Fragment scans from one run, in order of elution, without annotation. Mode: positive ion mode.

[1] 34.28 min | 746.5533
+++, over 40%: 605.552 | ++, 10 to 40%: 184.074, 226.954, 267.264, 308.296, 606.551, 607.550 | +, up to 10%: 109.099, 125.007, 135.004, 135.117, 138.054, 158.961, 185.079, 200.952, 227.202, 249.256, 255.225, 265.258, 268.272, 284.266, 294.931, 326.310, 339.288, 340.287, 341.304, 474.947, 525.829, 580.269, 606.833, 608.562

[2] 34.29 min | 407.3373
+++, over 40%: 184.074, 264.268 | ++, 10 to 40%: 109.102, 185.080 | +, up to 10%: 125.000, 149.129, 186.101, 187.076, 214.227, 220.931, 224.164, 243.992, 264.145, 265.272, 266.284, 274.143, 405.267

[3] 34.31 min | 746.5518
+++, over 40%: 184.075, 605.552 | ++, 10 to 40%: 135.008, 164.012, 226.954, 338.980, 339.292, 606.556, 607.554 | +, up to 10%: 149.139, 157.130, 178.876, 265.261, 265.966, 267.264, 270.978, 308.292, 309.307, 321.274, 336.981, 340.278, 340.305, 341.303, 404.920, 405.300, 421.230, 421.266, 482.327, 483.327, 501.213, 582.881, 605.706, 606.118, 608.557, 707.549

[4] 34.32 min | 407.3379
+++, over 40%: 184.074, 264.269 | ++, 10 to 40%: 265.274 | +, up to 10%: 109.095, 125.001, 125.125, 135.004, 141.117, 149.134, 184.113, 185.079, 186.085, 231.172, 249.228, 263.228, 266.292, 268.268, 278.174, 333.214, 366.365

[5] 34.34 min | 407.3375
+++, over 40%: 184.075, 264.269 | ++, 10 to 40%: 185.078, 265.276 | +, up to 10%: 109.103, 121.100, 123.045, 125.000, 132.992, 135.121, 158.962, 179.067, 191.180, 203.146, 225.103, 247.048, 262.248, 263.263, 266.282, 310.231, 363.224

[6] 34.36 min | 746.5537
+++, over 40%: 605.552 | ++, 10 to 40%: 184.073, 606.551, 607.549 | +, up to 10%: 135.006, 135.119, 200.952, 226.954, 247.235, 248.244, 265.251, 266.254, 267.266, 270.985, 294.941, 309.293, 310.303, 336.933, 339.244, 339.289, 341.308, 590.718, 603.538

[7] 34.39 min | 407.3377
+++, over 40%: 184.074, 264.268 | ++, 10 to 40%: 265.268 | +, up to 10%: 96.089, 97.107, 100.081, 121.099, 135.002, 146.092, 158.967, 171.013, 185.076, 197.987, 225.168, 247.242, 266.276, 339.233, 341.313, 349.290, 404.208, 405.250, 405.308

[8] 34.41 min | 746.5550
+++, over 40%: 184.074, 605.549, 606.553 | ++, 10 to 40%: 200.951, 308.295, 339.292, 607.552 | +, up to 10%: 109.027, 109.103, 126.059, 158.962, 226.952, 265.255, 336.937, 340.281, 342.295, 366.136, 410.170, 419.244, 464.326, 495.394, 607.471, 608.568, 651.452

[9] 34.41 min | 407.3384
+++, over 40%: 184.074, 264.268 | ++, 10 to 40%: 265.273 | +, up to 10%: 107.084, 125.002, 135.007, 178.161, 183.908, 184.890, 185.075, 186.076, 207.184, 223.209, 224.171, 235.919, 334.209, 343.258, 349.349, 405.264

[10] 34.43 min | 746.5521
+++, over 40%: 184.073, 605.549, 606.553 | ++, 10 to 40%: 265.254, 267.266, 308.296, 339.296, 340.292, 607.553 | +, up to 10%: 174.938, 178.172, 186.082, 204.090, 205.098, 270.973, 283.006, 337.134, 341.306, 404.917, 426.777, 434.887, 448.278, 451.196, 464.317, 480.299, 566.881

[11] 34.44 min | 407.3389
+++, over 40%: 184.075 | ++, 10 to 40%: 185.077, 264.270 | +, up to 10%: 109.099, 123.122, 125.001, 135.001, 149.022, 166.087, 186.076, 204.062, 224.174, 265.272, 266.277, 266.931, 320.260, 349.260, 350.351

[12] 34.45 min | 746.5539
+++, over 40%: 605.550, 606.557 | ++, 10 to 40%: 135.003, 149.131, 184.074, 308.296, 339.287 | +, up to 10%: 96.048, 124.115, 158.970, 167.155, 168.066, 185.077, 200.951, 226.947, 265.253, 267.264, 274.090, 336.919, 338.958, 341.304, 343.292, 362.927, 520.819, 575.509, 602.451, 603.514, 607.560, 610.346

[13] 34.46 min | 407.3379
+++, over 40%: 184.073, 264.269 | ++, 10 to 40%: 265.271 | +, up to 10%: 95.088, 121.099, 124.996, 135.118, 185.077, 219.963, 264.135, 337.106, 339.218, 367.260, 395.331, 405.308

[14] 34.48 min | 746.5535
+++, over 40%: 605.550, 606.553 | ++, 10 to 40%: 97.106, 104.113, 137.132, 184.074, 200.953, 265.253, 308.294, 336.927, 339.293, 341.307, 464.317, 607.557 | +, up to 10%: 95.082, 111.117, 139.112, 180.043, 185.071, 216.067, 247.241, 267.266, 270.978, 309.306, 310.319, 340.308, 404.912, 459.262, 482.322, 608.554, 683.491

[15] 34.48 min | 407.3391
+++, over 40%: 184.074, 264.269 | ++, 10 to 40%: 185.077 | +, up to 10%: 125.004, 186.082, 201.167, 223.207, 236.240, 265.273, 266.276, 291.122, 391.195

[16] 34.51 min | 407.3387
+++, over 40%: 184.075, 264.267 | ++, 10 to 40%: 124.998, 185.077, 265.271 | +, up to 10%: 109.095, 135.003, 140.017, 170.148, 219.220, 247.248, 264.129, 337.891, 338.227, 339.105, 388.247

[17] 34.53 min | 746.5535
+++, over 40%: 605.551, 606.555 | ++, 10 to 40%: 184.073, 265.260, 607.555 | +, up to 10%: 136.122, 151.151, 156.140, 165.165, 185.072, 204.090, 226.956, 266.258, 267.268, 268.940, 271.981, 308.294, 309.297, 336.938, 338.968, 339.284, 341.305, 460.246, 464.301, 484.335, 575.507, 608.559

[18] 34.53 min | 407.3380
+++, over 40%: 184.074, 264.269 | ++, 10 to 40%: 185.080, 265.275 | +, up to 10%: 95.088, 151.149, 199.108, 247.129, 247.236, 262.257, 272.200, 341.210, 366.373, 388.274, 390.059

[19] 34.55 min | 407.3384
+++, over 40%: 184.073, 264.270 | ++, 10 to 40%: 265.271 | +, up to 10%: 95.084, 109.104, 135.001, 151.144, 164.156, 166.067, 167.068, 185.076, 192.072, 215.080, 232.093, 236.240, 261.254, 266.279, 298.335, 350.357, 362.172, 391.285

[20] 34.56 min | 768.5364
+++, over 40%: 164.008, 184.073, 226.952, 294.938 | ++, 10 to 40%: 120.966, 165.013, 262.255, 301.127, 362.923, 363.194, 627.524, 725.512, 768.542 | +, up to 10%: 125.000, 138.068, 158.965, 185.077, 187.076, 204.096, 221.085, 228.204, 264.269, 288.930, 363.933, 431.915, 496.457, 498.903, 628.538, 709.517, 726.502

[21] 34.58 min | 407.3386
+++, over 40%: 184.073, 264.268 | ++, 10 to 40%: 185.082, 265.274 | +, up to 10%: 86.098, 91.050, 124.998, 125.127, 137.135, 163.146, 184.021, 186.082, 225.067, 225.195, 247.245, 267.250, 327.140, 405.230

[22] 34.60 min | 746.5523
+++, over 40%: 605.551, 606.555 | ++, 10 to 40%: 184.074, 200.955, 226.952, 265.250, 308.288, 607.560 | +, up to 10%: 95.090, 107.084, 111.113, 137.130, 138.056, 149.095, 158.970, 164.008, 165.161, 185.071, 195.177, 267.274, 270.975, 276.171, 288.921, 309.298, 324.294, 336.921, 339.292, 341.308, 389.340, 404.915, 463.288, 467.393, 551.348, 603.538

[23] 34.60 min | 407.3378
+++, over 40%: 184.074, 264.271 | ++, 10 to 40%: 185.077, 265.272 | +, up to 10%: 124.122, 130.966, 136.119, 146.076, 151.149, 186.079, 224.170, 252.194, 267.279, 323.217

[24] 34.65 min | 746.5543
+++, over 40%: 184.074, 605.551, 606.547 | ++, 10 to 40%: 226.951, 308.295, 607.547 | +, up to 10%: 117.095, 135.003, 157.127, 158.962, 185.083, 195.154, 200.952, 265.250, 267.271, 268.965, 270.992, 336.918, 339.294, 415.219, 421.282, 430.919, 561.441, 563.447, 603.545, 607.147, 608.559, 644.831, 649.910

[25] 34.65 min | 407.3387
+++, over 40%: 184.075, 264.267 | ++, 10 to 40%: 265.273 | +, up to 10%: 95.088, 100.966, 104.109, 105.109, 119.088, 124.998, 132.989, 135.006, 185.076, 186.075, 250.268, 259.252, 264.167, 266.277, 405.296

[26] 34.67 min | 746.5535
+++, over 40%: 184.075, 605.551 | ++, 10 to 40%: 200.951, 267.277, 270.977, 308.296, 339.294, 606.553 | +, up to 10%: 109.101, 135.001, 247.238, 265.249, 294.935, 307.300, 321.269, 322.314, 336.921, 338.907, 340.311, 341.306, 424.366, 477.172, 607.569

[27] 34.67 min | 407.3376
+++, over 40%: 184.075, 264.269 | +, up to 10%: 98.986, 109.106, 129.023, 135.008, 155.090, 185.075, 212.148, 265.269, 276.128, 283.261, 288.202, 339.270, 341.225, 373.128

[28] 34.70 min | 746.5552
+++, over 40%: 184.074, 605.550, 606.555 | ++, 10 to 40%: 308.293, 341.303, 603.543 | +, up to 10%: 135.000, 138.052, 158.965, 200.950, 208.001, 236.090, 265.256, 267.269, 268.272, 270.986, 281.017, 287.096, 309.299, 310.304, 311.308, 336.932, 409.213, 421.275, 478.915, 575.512, 603.213, 607.559

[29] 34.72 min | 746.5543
+++, over 40%: 184.075, 605.553, 606.556 | ++, 10 to 40%: 109.105, 200.953, 268.272, 308.293, 341.307, 482.319, 607.556 | +, up to 10%: 97.102, 104.991, 138.057, 185.080, 226.959, 264.271, 265.252, 266.264, 267.268, 310.311, 336.938, 338.975, 339.284, 340.303, 446.302, 549.547, 564.441, 608.562

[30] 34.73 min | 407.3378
+++, over 40%: 184.073 | ++, 10 to 40%: 185.080, 264.267, 265.272 | +, up to 10%: 86.096, 106.866, 133.100, 135.001, 151.110, 170.052, 224.167, 254.253, 258.206, 307.739, 349.365, 364.218, 365.151, 390.369, 405.196, 405.266

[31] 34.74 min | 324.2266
+++, over 40%: 172.078, 185.082, 198.093 | ++, 10 to 40%: 159.067, 160.077, 168.082, 173.081, 182.097, 183.074, 184.078, 186.090, 199.099, 200.106, 210.095, 212.111, 225.116 | +, up to 10%: 95.082, 109.102, 133.088, 146.056, 158.074, 199.054, 211.098, 224.106, 226.121, 239.123, 256.170, 322.257

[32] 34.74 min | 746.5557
+++, over 40%: 184.074, 605.550, 606.552 | ++, 10 to 40%: 165.165, 185.078, 265.253, 270.973, 339.289, 607.562 | +, up to 10%: 121.105, 146.984, 168.069, 200.954, 226.955, 227.952, 247.235, 267.268, 308.294, 309.309, 336.936, 338.988, 426.326, 464.312, 603.528

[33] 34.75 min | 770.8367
+++, over 40%: 184.074 | ++, 10 to 40%: 164.008, 226.952, 430.916 | +, up to 10%: 108.088, 120.969, 158.962, 159.969, 166.011, 167.186, 183.869, 185.076, 242.144, 265.261, 294.935, 362.932, 498.901, 507.399, 605.546, 627.532, 631.562, 709.513, 726.499, 768.580

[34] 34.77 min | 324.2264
+++, over 40%: 159.070, 160.078, 172.077, 184.076, 185.083, 198.091, 199.097 | ++, 10 to 40%: 110.107, 123.120, 132.080, 149.061, 158.064, 173.081, 183.070, 186.091, 196.074, 197.082, 205.117, 210.091, 212.105, 224.111, 225.114, 225.139, 226.123, 238.125, 240.139, 296.201 | +, up to 10%: 182.095, 211.094, 227.126, 252.137, 256.166, 306.220

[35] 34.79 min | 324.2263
+++, over 40%: 159.071, 160.076, 172.077, 184.077, 185.085, 186.091, 198.091 | ++, 10 to 40%: 110.105, 158.060, 168.081, 173.082, 174.082, 182.094, 183.069, 186.220, 187.093, 199.098, 200.115, 211.101, 211.971, 212.109, 214.126, 215.124, 225.113, 229.142, 243.172, 256.169, 270.291, 320.204 | +, up to 10%: 146.061, 196.076, 210.092, 224.106, 226.123, 254.159, 284.206

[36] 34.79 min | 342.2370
+++, over 40%: 159.067, 162.058, 172.076, 173.082, 184.076, 188.070, 244.137, 325.233 | ++, 10 to 40%: 105.037, 116.054, 130.068, 132.045, 146.062, 158.062, 160.074, 170.096, 175.064, 177.077, 196.072, 198.090, 200.102, 202.081, 210.091, 212.113, 213.109, 214.119, 215.127, 230.120, 231.118, 240.239, 258.151, 266.159, 268.162, 272.177, 282.230, 324.230

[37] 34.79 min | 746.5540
+++, over 40%: 184.074, 605.551, 606.553 | ++, 10 to 40%: 265.248, 308.296, 309.298 | +, up to 10%: 144.078, 155.009, 175.135, 195.016, 200.955, 266.253, 267.267, 270.988, 308.272, 323.298, 325.305, 339.286, 340.290, 341.310, 473.232, 482.325, 604.564, 607.558

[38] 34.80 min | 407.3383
+++, over 40%: 184.075, 264.269 | ++, 10 to 40%: 185.074, 265.273 | +, up to 10%: 100.075, 111.114, 113.100, 134.102, 135.006, 155.033, 158.967, 183.859, 184.048, 186.085, 224.164, 224.185, 225.240, 226.214, 257.147, 279.123, 340.219

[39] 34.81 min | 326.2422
+++, over 40%: 159.069, 172.077 | ++, 10 to 40%: 160.075, 173.082, 183.067, 184.074, 185.084, 186.091, 198.090, 199.096, 214.121, 225.115, 324.232 | +, up to 10%: 95.088, 96.091, 105.069, 118.066, 158.062, 174.085, 176.073, 180.080, 184.115, 185.110, 187.097, 193.218, 200.108, 211.098, 226.121, 227.130, 228.142, 238.122, 240.144, 285.232, 310.224, 324.090, 324.355

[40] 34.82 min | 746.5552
+++, over 40%: 605.551, 606.552 | ++, 10 to 40%: 184.075, 200.951, 265.259, 607.565 | +, up to 10%: 95.084, 107.051, 133.091, 138.056, 158.962, 167.183, 183.964, 223.171, 226.949, 227.208, 250.262, 266.255, 267.273, 268.270, 270.975, 292.226, 308.891, 310.296, 337.273, 338.973, 339.289, 341.309, 342.309, 367.146, 404.916, 430.920, 447.895, 482.322, 583.880

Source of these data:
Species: Pseudomonas aeruginosa
Acquired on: maXis
Study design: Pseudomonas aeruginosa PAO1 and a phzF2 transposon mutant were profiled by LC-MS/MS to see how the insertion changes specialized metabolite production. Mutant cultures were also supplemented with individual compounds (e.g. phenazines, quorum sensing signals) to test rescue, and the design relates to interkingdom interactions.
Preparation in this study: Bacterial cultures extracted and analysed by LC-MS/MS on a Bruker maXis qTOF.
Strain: PAO1
Treatment: phenazine-1-carboxamide
Genotype: wild type
Project: Paeruginosa PAO1 - PhzF2 metabolomics
